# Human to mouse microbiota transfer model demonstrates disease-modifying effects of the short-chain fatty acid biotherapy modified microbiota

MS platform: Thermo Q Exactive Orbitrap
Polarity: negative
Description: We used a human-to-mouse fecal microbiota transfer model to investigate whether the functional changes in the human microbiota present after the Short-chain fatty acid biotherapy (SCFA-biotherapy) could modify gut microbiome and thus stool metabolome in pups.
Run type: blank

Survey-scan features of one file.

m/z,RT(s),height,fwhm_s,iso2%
375.844,1292,4.6e4,20,-
564.760,1292,3.4e4,9,-
90.965,1292,3.4e4,17,-
312.860,1293,5.3e4,120,-
317.147,1293,5.0e4,23,-
317.882,1293,4.7e4,70,-
253.903,1293,4.3e4,30,-
300.853,1293,3.9e4,19,-
563.760,1293,3.3e4,13,-
327.863,1294,1.4e5,393,-
510.773,1294,5.3e4,48,-
412.849,1294,4.8e4,104,-
289.901,1294,4.0e4,71,-
403.808,1294,3.4e4,34,-
622.723,1295,3.9e4,7,-
423.804,1295,3.4e4,14,-
286.895,1296,7.0e4,255,-
114.934,1297,9.0e4,33,-
241.895,1297,7.1e4,53,-
272.886,1297,7.0e4,52,-
254.926,1297,6.7e4,392,-
203.929,1297,5.7e4,51,-
418.824,1297,5.4e4,15,-
142.963,1297,4.7e4,409,-
552.758,1297,4.5e4,100,-
633.723,1297,3.5e4,15,-
583.748,1297,3.3e4,14,-
195.906,1298,1.3e5,43,-
347.860,1298,1.2e5,251,-
400.841,1298,6.5e4,88,-
396.824,1298,5.0e4,51,-
339.871,1298,4.7e4,36,-
606.747,1298,3.2e4,17,-
367.856,1299,4.8e4,43,-
439.817,1299,4.3e4,62,-
532.773,1299,3.8e4,26,-
90.977,1299,3.6e4,11,-
498.777,1299,3.6e4,36,-
654.718,1299,3.6e4,18,-
402.838,1299,3.2e4,11,-
